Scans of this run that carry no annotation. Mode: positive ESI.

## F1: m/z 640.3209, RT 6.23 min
peak_mz | 131.0494 | 267.1743 | 285.1848 | 295.1693 | 313.1791 | 355.1888 | 373.2006 | 475.2317 | 476.2348 | 563.2614
Height | 918 | 381 | 176 | 463 | 465 | 201 | 178 | 999 | 308 | 455

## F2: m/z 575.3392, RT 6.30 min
peak_mz | 225.1273 | 267.1738 | 277.1573 | 295.1699 | 296.1707 | 311.1632 | 313.1814 | 314.1914 | 355.1902 | 575.3334
Height | 167 | 342 | 292 | 999 | 194 | 331 | 740 | 191 | 270 | 448

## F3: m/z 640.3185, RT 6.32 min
peak_mz | 131.0490 | 267.1739 | 277.1586 | 295.1686 | 313.1793 | 373.2002 | 475.2333 | 476.2321 | 563.2634 | 564.2661
Height | 835 | 431 | 200 | 510 | 381 | 220 | 999 | 363 | 458 | 221

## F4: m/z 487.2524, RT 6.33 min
peak_mz | 157.0660 | 255.1367 | 267.1763 | 277.1593 | 285.1831 | 295.1686 | 296.1726 | 313.1810 | 314.1807 | 487.2507
Height | 615 | 140 | 220 | 154 | 107 | 857 | 137 | 999 | 191 | 104

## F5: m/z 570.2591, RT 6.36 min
peak_mz | 313.1798 | 314.1844 | 335.1610 | 336.1639 | 395.1826 | 396.1863 | 397.1879 | 509.2292 | 510.2299 | 570.2523
Height | 51 | 41 | 591 | 111 | 999 | 267 | 41 | 105 | 41 | 542

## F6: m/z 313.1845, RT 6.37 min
peak_mz | 123.0807 | 163.1107 | 171.0804 | 207.1183 | 211.1134 | 225.1276 | 253.1221 | 267.1749 | 295.1696 | 313.1800
Height | 60 | 43 | 54 | 72 | 50 | 77 | 58 | 97 | 182 | 999

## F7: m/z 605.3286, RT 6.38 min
peak_mz | 88.0753 | 267.1739 | 293.1552 | 295.1669 | 311.1659 | 312.1696 | 313.1806 | 353.1753 | 354.1729 | 531.2948
Height | 999 | 51 | 96 | 47 | 181 | 76 | 93 | 148 | 54 | 67

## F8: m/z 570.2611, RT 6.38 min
peak_mz | 313.1783 | 335.1623 | 336.1625 | 395.1819 | 396.1863 | 509.2291
Height | 52 | 524 | 116 | 999 | 246 | 120

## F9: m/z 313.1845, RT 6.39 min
peak_mz | 123.0805 | 171.0807 | 191.1065 | 207.1170 | 225.1274 | 253.1221 | 267.1743 | 285.1845 | 295.1690 | 313.1802
Height | 63 | 52 | 47 | 70 | 66 | 49 | 101 | 53 | 188 | 999

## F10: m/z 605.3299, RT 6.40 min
peak_mz | 88.0747 | 89.0771 | 225.1288 | 283.1689 | 293.1532 | 295.1702 | 311.1629 | 313.1789 | 353.1688 | 539.2584
Height | 999 | 68 | 61 | 70 | 80 | 130 | 236 | 170 | 157 | 60

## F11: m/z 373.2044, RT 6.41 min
peak_mz | 183.1020 | 199.1100 | 217.1212 | 225.1247 | 267.1743 | 295.1682 | 296.1716 | 313.1796 | 314.1818 | 355.1897
Height | 463 | 105 | 297 | 70 | 72 | 407 | 70 | 999 | 184 | 70

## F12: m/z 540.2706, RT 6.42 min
peak_mz | 267.1770 | 295.1674 | 313.1781 | 377.1709 | 378.1732 | 395.1817 | 437.1925 | 438.1972 | 479.2386 | 480.2475
Height | 86 | 87 | 81 | 330 | 85 | 205 | 999 | 342 | 447 | 162

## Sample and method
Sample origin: Euphorbia abdelkuri
Instrument: Maxis II q-TOF
Preparation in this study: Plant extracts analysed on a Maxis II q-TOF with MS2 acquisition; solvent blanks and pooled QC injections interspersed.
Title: Various plant parts
MassIVE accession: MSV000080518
